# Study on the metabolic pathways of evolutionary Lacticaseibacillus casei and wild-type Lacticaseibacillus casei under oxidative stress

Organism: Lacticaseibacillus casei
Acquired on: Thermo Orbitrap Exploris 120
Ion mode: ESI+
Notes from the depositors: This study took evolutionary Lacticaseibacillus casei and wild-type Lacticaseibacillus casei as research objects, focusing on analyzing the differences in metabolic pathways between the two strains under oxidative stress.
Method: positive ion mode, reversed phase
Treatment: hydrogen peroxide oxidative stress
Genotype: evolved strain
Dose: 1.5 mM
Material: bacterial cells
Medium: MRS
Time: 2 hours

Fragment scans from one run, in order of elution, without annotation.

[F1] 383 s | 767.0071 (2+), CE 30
strong (>30%): 307.2630 177.1121
medium (5-30%): 666.3176 665.3190 577.5175 459.2495 335.2942 321.2791 309.2774 308.2665 283.1759 264.2702 245.2262 239.1490 199.0963 195.1224 175.0964 155.0706

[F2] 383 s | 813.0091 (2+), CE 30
strong (>30%): 184.0732
medium (5-30%): 1345.7565 1302.7314 1301.7285 307.2631
weak (<5%): 1431.8652 1346.7548 632.6330 569.3112 525.2867 481.2599 437.2345 393.2108 349.1838 309.2809 308.2660 264.2688 185.0772

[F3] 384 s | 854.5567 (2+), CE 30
strong (>30%): 307.2631
medium (5-30%): 335.2952 321.2787 309.2774 308.2671 283.1750 239.1486 221.1368 184.0734 177.1120 175.0968 155.0702
weak (<5%): 772.4609 351.2894 327.2012 289.2522 243.1223 195.1219

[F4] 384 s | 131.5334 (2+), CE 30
strong (>30%): 111.0201 99.5121 90.5069 86.0964
medium (5-30%): 131.5334 112.0178 111.5218 100.5098 91.5046 88.0042 78.9989
weak (<5%): 138.9802 133.9746 115.9641 100.0140 91.0088 69.9936

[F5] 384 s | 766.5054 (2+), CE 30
strong (>30%): 307.2631 177.1118
medium (5-30%): 1508.9365 665.3247 577.5189 459.2475 331.1758 321.2779 309.2776 308.2647 264.2683 239.1493 221.1386 199.0961 195.1221 184.0735 175.0966 155.0701

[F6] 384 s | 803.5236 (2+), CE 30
strong (>30%): 307.2631
medium (5-30%): 309.2797 308.2671 239.1486 184.0732 177.1120 155.0700
weak (<5%): 622.6154 327.2017 289.2547 287.1495 283.1764 263.2387 245.2272 243.1242 221.1384 195.1232 175.0969

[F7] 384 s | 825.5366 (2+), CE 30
strong (>30%): 825.5320 307.2632
medium (5-30%): 309.2786 308.2663 283.1758 239.1494 184.0733 177.1120 175.0963 155.0704
weak (<5%): 743.4489 351.2902 331.1761 327.2013 289.2529 245.2263 195.1228 185.0768

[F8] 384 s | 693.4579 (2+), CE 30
strong (>30%): 307.2630
medium (5-30%): 601.5173 353.2671 331.1746 309.2789 308.2658 287.1484 283.2824 282.2790 263.2370 245.2266 243.1236 239.1486 199.0966 195.1222 177.1121 155.0707
weak (<5%): 375.2008

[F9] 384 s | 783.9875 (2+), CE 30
strong (>30%): 1287.7150 1244.6877 1243.6879 307.2629
medium (5-30%): 1549.9387 1417.8679 1373.8469 1329.8094 1288.7179 525.2863 481.2609 437.2351 393.2100 349.1821 309.2782 308.2665 305.1570 184.0732

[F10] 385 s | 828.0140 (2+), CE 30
strong (>30%): 1375.7683 1332.7415 1331.7393 307.2631
medium (5-30%): 1461.8861 1417.8726 1376.7639 1373.8385 787.5223 743.4906 699.4685 525.2856 481.2625 437.2350 393.2097 309.2785 308.2660 165.1131

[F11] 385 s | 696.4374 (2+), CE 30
strong (>30%): 1373.8428 1112.6117 1111.6091 1068.5856 1067.5833 678.6385 307.2633
medium (5-30%): 1374.8413 1197.7310 1113.6168 1069.5852 660.6284 481.2621 437.2353 309.2785 308.2660 280.2642 262.2533

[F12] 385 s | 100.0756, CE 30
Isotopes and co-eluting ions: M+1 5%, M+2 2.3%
strong (>30%): 100.0756
weak (<5%): 59.0604

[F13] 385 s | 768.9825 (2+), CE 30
strong (>30%): 1257.7032 1214.6763 1213.6776 481.2626 307.2630
medium (5-30%): 1519.9487 1387.8506 1343.8546 1299.8032 1258.7072 525.2861 437.2342 393.2103 349.1809 309.2780 308.2648 305.1541 261.1304

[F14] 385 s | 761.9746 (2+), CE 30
strong (>30%): 1243.6877 1200.6614 1199.6606 307.2627 184.0732
medium (5-30%): 1506.9153 1505.9172 1329.8099 1285.7904 1244.6899 551.3287 525.2878 481.2634 437.2358 393.2097 349.1829 309.2791 308.2657

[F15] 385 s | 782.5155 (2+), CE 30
strong (>30%): 308.2663 307.2630
medium (5-30%): 1519.9305 309.2773 287.1497 283.1754 264.2682 245.2259 243.1230 239.1497 195.1224 184.0736 177.1120 175.0974 155.0698
weak (<5%): 337.3113 327.2004 310.2817

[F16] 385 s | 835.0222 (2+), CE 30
strong (>30%): 1389.7867 1346.7523 1345.7550 525.2878 481.2623 307.2629 184.0732
medium (5-30%): 1475.8934 1431.8853 1390.7847 1387.8579 569.3128 437.2356 393.2115 355.0688 308.2662 177.1117 173.0783

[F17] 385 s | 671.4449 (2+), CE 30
strong (>30%): 653.6268 652.6243 307.2630 300.2899 282.2794 264.2688 177.1120
medium (5-30%): 635.6163 634.6124 309.2784 308.2665 301.2930 283.2828 265.2515 245.2266 243.1225 195.1227 155.0698

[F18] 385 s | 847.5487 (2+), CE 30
strong (>30%): 667.6427 666.6393 307.2630 282.2794
medium (5-30%): 765.4528 685.4365 649.6323 648.6289 310.3121 309.2776 308.2661 300.2896 289.2533 283.2827 264.2685 184.0730 177.1121 175.0964

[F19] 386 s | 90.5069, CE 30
strong (>30%): 44.0495
weak (<5%): 45.0531

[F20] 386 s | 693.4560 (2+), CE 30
strong (>30%): 307.2632 282.2792
medium (5-30%): 353.2652 309.2775 308.2665 287.1483 283.2845 283.1748 263.2369 245.2255 243.1218 239.1478 199.0961 195.1226 177.1117 175.0967 155.0704
weak (<5%): 375.2021

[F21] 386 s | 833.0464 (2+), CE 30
strong (>30%): 307.2631 184.0733 177.1121
medium (5-30%): 653.6308 652.6271 356.0695 355.0702 321.2780 309.2773 308.2667 299.0620 283.1747 282.2786 239.1485 221.0837 199.0966 175.0959 155.0704

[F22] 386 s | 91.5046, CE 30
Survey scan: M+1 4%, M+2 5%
strong (>30%): 77.4548 66.8265 45.0529 44.1276 44.0494 42.9551

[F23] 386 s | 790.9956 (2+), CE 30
strong (>30%): 1301.7344 1258.7073 1257.7026 307.2632 184.0733
medium (5-30%): 1563.9640 1431.8842 1387.8555 1343.8341 1302.7312 605.5489 525.2902 481.2602 437.2348 393.2102 349.1827 305.1571 185.0775

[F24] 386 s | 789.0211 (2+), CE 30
strong (>30%): 307.2628 184.0732
medium (5-30%): 308.2662 177.1120
weak (<5%): 321.2800 309.2767 287.1490 283.1755 239.1479 195.1226 185.0764 175.0965 155.0694

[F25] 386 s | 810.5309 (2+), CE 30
strong (>30%): 307.2632 264.2683 184.0731
medium (5-30%): 630.6165 335.2937 321.2769 309.2782 308.2661 283.1758 239.1484 195.1233 177.1120 175.0965 155.0697
weak (<5%): 289.2531 245.2262 199.0963 157.0857

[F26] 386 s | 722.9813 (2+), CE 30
strong (>30%): 607.3904 551.3291 495.2648 307.2629 177.1121
medium (5-30%): 705.5814 663.4541 341.2675 321.2775 313.2731 309.2779 308.2663 245.2258 243.1225 239.1487 199.0964 184.0738 155.0700

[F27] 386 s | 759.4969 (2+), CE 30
strong (>30%): 313.2738 307.2632
medium (5-30%): 339.2884 314.2767 309.2771 308.2669 283.1745 245.2262 239.1486 195.1215 184.0735 177.1120 175.0969 155.0703
weak (<5%): 289.2539 263.2386 243.1246 199.0975

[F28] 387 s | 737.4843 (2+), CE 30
strong (>30%): 307.2631
medium (5-30%): 309.2788 308.2664 283.1765 263.2386 245.2265 243.1237 239.1494 195.1231 177.1121 175.0975 155.0701
weak (<5%): 375.2034 327.2019 287.1512 226.9345 221.1389 199.0969

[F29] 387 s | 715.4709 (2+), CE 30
strong (>30%): 307.2632
medium (5-30%): 339.2897 331.1750 309.2780 308.2662 306.2794 287.1501 283.1756 282.2793 263.2366 245.2262 243.1214 239.1493 199.0965 195.1218 177.1121 175.0965 155.0707

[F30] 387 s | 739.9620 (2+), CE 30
strong (>30%): 1199.6624 1156.6383 1155.6342 307.2630
medium (5-30%): 1462.8868 1461.8871 1329.8079 1285.7927 1241.7548 1200.6565 481.2624 437.2365 434.2363 433.2322 393.2088 349.1841 309.2785 308.2655

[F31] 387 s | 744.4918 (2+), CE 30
strong (>30%): 307.2625 184.0733
medium (5-30%): 1464.8970 603.5366 321.2793 310.3080 309.2747 308.3015 308.2608 306.2797 245.2261 243.1224 239.1487 199.0959 195.1228 195.0024 177.1121 155.0704

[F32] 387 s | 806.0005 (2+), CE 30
strong (>30%): 1331.7430 1288.7135 1287.7144 307.2632
medium (5-30%): 1564.9540 1417.8678 1373.8479 1332.7384 787.5170 743.4962 525.2880 481.2623 437.2361 393.2107 309.2791 308.2660 184.0734 177.1111

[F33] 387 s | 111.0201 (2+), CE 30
strong (>30%): 111.0202 99.5122 90.5069 78.9990
medium (5-30%): 138.9800 133.9747 131.5334 115.9640 91.5046 91.0088 88.0043 83.9967 69.9937
weak (<5%): 156.9904 100.5098 100.0139 97.9998 79.9966

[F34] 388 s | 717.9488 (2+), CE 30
strong (>30%): 1155.6351 1112.6119 1111.6089 308.2977 307.2674 306.2792
medium (5-30%): 1418.8656 1417.8641 1285.7842 1156.6320 481.2622 437.2369 393.2127 313.2737 309.2777 283.2813 282.2796 195.0017

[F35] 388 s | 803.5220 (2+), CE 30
strong (>30%): 307.2630
medium (5-30%): 721.4307 622.6158 309.2800 308.2670 283.1755 239.1493 184.0735 177.1120 175.0967 155.0704
weak (<5%): 623.6175 339.2898 289.2532 243.1229 221.1385 195.1225 163.1482

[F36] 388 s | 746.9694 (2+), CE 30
strong (>30%): 1169.6486 184.0732
medium (5-30%): 1476.8992 1475.9103 1299.8022 1214.6819 1213.6741 1170.6533 606.5517 605.5488 481.2602 437.2382 313.2727 307.2627 299.2578
weak (<5%): 1155.6346 525.2885 393.2135

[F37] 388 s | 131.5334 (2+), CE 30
strong (>30%): 111.0201 99.5121 90.5069 86.0964
medium (5-30%): 131.5334 112.0178 111.5218 100.5098 91.5046 88.0042 78.9989
weak (<5%): 138.9799 133.9745 115.9641 100.0140 91.0089 89.0018 69.9935

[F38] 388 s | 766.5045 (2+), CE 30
strong (>30%): 307.2631
medium (5-30%): 665.3217 577.5220 459.2501 321.2787 309.2783 308.2660 289.2528 264.2690 263.2379 239.1491 199.0964 195.1222 177.1120 175.0966 155.0704
weak (<5%): 283.1740 243.1227

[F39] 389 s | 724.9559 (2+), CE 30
strong (>30%): 1431.8881 1169.6497 1126.6311 1125.6234 608.3945 552.3320 496.2679 307.2628
medium (5-30%): 1432.8762 1170.6592 664.4611 551.3272 495.2657 481.2611 437.2337 393.2073 308.3023 306.2786

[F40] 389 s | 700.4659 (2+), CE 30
strong (>30%): 307.2626 282.2796
medium (5-30%): 1376.8540 682.6481 681.6556 664.6274 321.2783 311.2910 309.2782 308.2953 308.2634 306.2785 264.2688 239.1487 199.0958 195.1224 177.1123 155.0703

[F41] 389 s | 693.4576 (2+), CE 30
strong (>30%): 307.2632 282.2792
medium (5-30%): 601.5167 353.2658 309.2789 308.2658 283.2832 283.1754 263.2376 245.2280 243.1239 239.1496 199.0965 195.1229 177.1120 155.0707
weak (<5%): 287.1497 175.0966

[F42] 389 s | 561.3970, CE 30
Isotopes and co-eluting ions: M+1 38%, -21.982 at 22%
strong (>30%): 561.3972
weak (<5%): 89.0598

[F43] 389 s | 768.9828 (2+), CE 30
strong (>30%): 1257.7047 1214.6765 1213.6766 307.2629
medium (5-30%): 1520.9210 1519.9468 1258.7021 1199.6702 525.2859 481.2612 437.2358 393.2095 349.1823 321.2810 309.2773 308.2655 305.1567 177.1118

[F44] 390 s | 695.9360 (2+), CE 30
strong (>30%): 1111.6075 1068.5842 1067.5834 678.6408 307.2632
medium (5-30%): 1374.8447 1373.8424 1112.6113 743.4926 699.4634 660.6277 608.3929 552.3353 437.2352 309.2780 308.2668 280.2636 262.2527

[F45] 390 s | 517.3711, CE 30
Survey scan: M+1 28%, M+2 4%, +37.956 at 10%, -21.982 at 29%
strong (>30%): 517.3709
weak (<5%): 517.5740 517.5291 517.1663

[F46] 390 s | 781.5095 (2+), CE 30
strong (>30%): 309.2788 307.2631
medium (5-30%): 641.5093 608.3931 607.3874 552.3278 308.2671 289.2516 283.1736 245.2252 239.1480 226.9356 199.0961 195.1215 177.1123 155.0699
weak (<5%): 551.3195 495.2646

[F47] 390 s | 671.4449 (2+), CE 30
strong (>30%): 653.6281 652.6237 307.2632 300.2896 282.2792 264.2687
medium (5-30%): 635.6163 634.6130 370.3657 309.2775 308.2657 301.2928 283.2830 265.2516 252.2682 245.2263 177.1119 155.0707

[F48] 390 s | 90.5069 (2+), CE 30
strong (>30%): 44.0495
weak (<5%): 144.3660 72.3192

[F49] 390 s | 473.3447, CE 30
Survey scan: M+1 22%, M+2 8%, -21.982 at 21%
strong (>30%): 473.3445
weak (<5%): 52.5944

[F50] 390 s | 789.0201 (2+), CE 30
strong (>30%): 307.2631 184.0733
medium (5-30%): 308.2664 185.0767 177.1122
weak (<5%): 321.2773 309.2769 283.1755 239.1490 199.0969 155.0706

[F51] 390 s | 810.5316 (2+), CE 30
strong (>30%): 307.2632 264.2688 184.0733 177.1121
medium (5-30%): 630.6176 321.2809 309.2786 308.2663 287.1481 282.2794 265.2718 243.1223 239.1491 221.1383 199.0965 195.1227 175.0972 155.0709

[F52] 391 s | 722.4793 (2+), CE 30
strong (>30%): 307.2631 184.0734
medium (5-30%): 607.3906 551.3286 495.2660 321.2787 309.2776 308.2646 287.1487 283.1743 245.2257 243.1227 239.1479 199.0961 195.1222 185.0766 177.1120 155.0708

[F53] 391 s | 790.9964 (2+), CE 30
strong (>30%): 1301.7250 1258.7023 1257.7048 307.2632 184.0732
medium (5-30%): 1563.9519 1302.7396 1243.6851 525.2804 481.2651 437.2372 393.2097 349.1824 321.2822 309.2779 308.2703 261.1313 185.0776

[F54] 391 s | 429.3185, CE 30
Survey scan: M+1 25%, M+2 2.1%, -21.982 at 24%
strong (>30%): 429.3181
weak (<5%): 165.0910

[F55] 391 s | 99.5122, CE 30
strong (>30%): 82.0650 69.0334 58.0288

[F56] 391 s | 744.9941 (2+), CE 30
strong (>30%): 307.2625 184.0733
medium (5-30%): 603.5327 321.2800 310.3096 309.2734 308.2949 308.2628 306.2793 283.1753 243.1232 239.1496 199.0964 195.1225 195.0020 177.1121 175.0965 155.0708

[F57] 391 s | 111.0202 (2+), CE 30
strong (>30%): 111.0201 99.5121 90.5069 78.9989
medium (5-30%): 138.9799 133.9746 131.5336 115.9640 91.5046 91.0089 88.0042 83.9967 69.9935
weak (<5%): 100.5098 100.0140 90.0084 89.0018 79.9966

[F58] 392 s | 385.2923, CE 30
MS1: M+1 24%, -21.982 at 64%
strong (>30%): 385.2922
weak (<5%): 385.4251

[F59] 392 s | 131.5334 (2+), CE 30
strong (>30%): 111.0201 99.5121 90.5069 86.0964
medium (5-30%): 131.5334 112.0178 111.5218 100.5098 91.5046 88.0042 78.9989
weak (<5%): 138.9801 133.9744 115.9641 100.0139 91.0088 89.0018 69.9936

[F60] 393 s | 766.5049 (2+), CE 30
strong (>30%): 307.2632 177.1121
medium (5-30%): 666.3161 665.3220 577.5227 459.2474 321.2802 309.2778 308.2646 283.1744 264.2682 245.2266 243.1223 239.1490 199.0964 195.1227 175.0958 155.0705
